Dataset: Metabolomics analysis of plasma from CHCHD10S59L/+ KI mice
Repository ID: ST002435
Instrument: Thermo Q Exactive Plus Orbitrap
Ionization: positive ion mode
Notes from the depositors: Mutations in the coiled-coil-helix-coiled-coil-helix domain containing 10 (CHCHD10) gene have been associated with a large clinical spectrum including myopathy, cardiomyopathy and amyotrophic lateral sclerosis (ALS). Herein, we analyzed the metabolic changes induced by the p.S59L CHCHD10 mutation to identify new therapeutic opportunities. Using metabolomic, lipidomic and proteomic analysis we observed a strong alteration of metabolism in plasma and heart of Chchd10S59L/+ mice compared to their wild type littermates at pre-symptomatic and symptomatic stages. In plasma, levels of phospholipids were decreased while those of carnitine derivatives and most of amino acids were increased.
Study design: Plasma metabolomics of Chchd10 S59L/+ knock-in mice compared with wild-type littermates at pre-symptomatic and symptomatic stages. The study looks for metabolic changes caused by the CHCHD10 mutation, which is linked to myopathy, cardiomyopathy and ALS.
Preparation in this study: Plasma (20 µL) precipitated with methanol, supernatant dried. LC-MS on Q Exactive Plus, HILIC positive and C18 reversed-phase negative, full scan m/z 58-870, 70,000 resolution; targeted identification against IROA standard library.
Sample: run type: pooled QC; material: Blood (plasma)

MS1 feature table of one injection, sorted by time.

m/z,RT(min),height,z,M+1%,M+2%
72.082,7.38,8.6e5,-,-,-
61.041,7.39,5.0e5,-,-,-
86.909,7.39,5.1e5,-,-,-
770.536,7.40,1.4e6,1,44,-
294.155,7.40,8.3e5,-,-,-
830.557,7.41,2.2e6,1,45,-
812.517,7.41,1.6e6,-,-,-
756.556,7.41,1.4e6,1,46,-
324.229,7.41,6.0e5,1,26,-
839.568,7.41,4.4e5,-,-,-
172.095,7.41,1.1e6,-,-,-
811.535,7.41,5.8e5,-,-,-
74.097,7.43,6.2e5,-,-,-
379.283,7.43,1.9e6,2,28,-
84.912,7.43,1.7e6,-,-,-
86.909,7.43,7.2e5,-,-,-
758.535,7.43,4.1e5,1,49,-
813.520,7.44,7.0e5,-,-,-
115.087,7.44,4.7e5,-,-,-
83.061,7.45,9.4e5,-,-,-
88.076,7.45,1.3e6,-,-,-
74.097,7.46,5.6e5,-,-,-
786.531,7.47,2.3e6,1,49,-
83.061,7.48,1.0e6,-,-,-
856.546,7.48,8.0e5,1,50,-
777.586,7.48,7.9e5,1,25,-
121.106,7.49,5.5e5,1,11,-
162.050,7.50,1.1e6,-,-,-
164.128,7.50,9.0e5,-,-,-
840.577,7.50,8.4e5,1,48,-
223.989,7.50,5.7e5,-,-,-
80.949,7.50,4.6e5,-,-,-
90.977,7.50,4.3e5,-,-,-
83.061,7.50,1.0e6,-,-,-
182.986,7.51,1.2e6,1,6,-
113.964,7.51,4.0e5,-,-,-
141.959,7.51,7.0e5,-,-,-
86.061,7.51,5.3e5,-,-,-
748.515,7.52,4.8e5,1,39,-
806.555,7.54,1.0e6,-,-,-
804.578,7.54,6.7e5,1,54,-
404.298,7.54,6.1e5,2,70,-
804.541,7.55,2.3e6,1,46,-
826.528,7.55,7.9e5,-,-,-
74.097,7.55,6.0e5,-,-,-
178.024,7.55,5.9e5,1,7,-
852.544,7.55,4.5e5,-,-,-
96.081,7.55,4.3e5,-,-,-
321.218,7.56,8.5e5,-,-,-
650.477,7.56,5.7e5,-,-,-
61.041,7.56,5.0e5,-,-,-
786.604,7.57,1.3e6,1,50,25
273.218,7.57,8.0e5,1,18,-
782.572,7.57,5.6e5,-,-,-
750.603,7.57,4.7e5,1,41,-
842.524,7.58,5.5e5,1,55,-
833.576,7.58,4.0e5,-,-,-
86.097,7.59,8.3e5,-,-,-
567.239,7.60,1.6e6,1,30,-
802.526,7.60,1.5e6,1,47,-
832.572,7.60,9.7e5,-,-,-
807.559,7.60,4.5e5,-,-,-
386.779,7.60,6.2e5,2,57,-
496.318,7.61,6.1e5,-,-,-
856.574,7.62,6.1e5,-,-,-
720.484,7.64,8.7e5,1,41,11
154.098,7.64,8.0e5,1,8,-
712.457,7.65,4.8e5,-,-,-
746.499,7.65,1.0e6,1,47,12
86.097,7.66,1.7e6,-,-,-
131.082,7.69,2.7e6,1,6,-
732.484,7.69,1.0e6,1,40,-
714.473,7.69,8.8e5,1,42,-
380.257,7.69,5.1e5,1,21,-
692.452,7.70,1.2e6,-,-,-
622.446,7.70,1.0e6,1,37,8
834.588,7.70,6.4e5,1,47,-
693.456,7.71,4.2e5,-,-,-
716.488,7.72,6.5e5,1,44,-
844.539,7.73,4.0e5,-,-,-
828.543,7.74,1.9e6,1,51,-
708.483,7.74,1.7e6,1,39,10
484.316,7.74,1.1e6,1,34,6
462.334,7.74,9.1e5,1,30,5
730.467,7.74,4.2e5,-,-,-
500.290,7.75,6.5e5,1,29,-
86.061,7.77,5.7e5,-,-,-
84.082,7.77,4.2e5,-,-,-
704.488,7.78,1.5e6,1,39,-
702.473,7.78,5.8e5,1,43,-
728.488,7.78,5.1e5,1,43,-
245.125,7.78,4.1e5,-,-,-
134.118,7.79,7.9e5,1,9,-
718.468,7.81,1.8e6,1,45,-
374.281,7.81,1.1e6,1,22,-
678.437,7.82,6.2e5,1,39,-
374.209,7.83,5.4e5,-,-,-
704.452,7.83,1.9e6,1,40,-
686.442,7.84,1.4e6,1,39,-
744.483,7.84,4.2e5,1,46,-
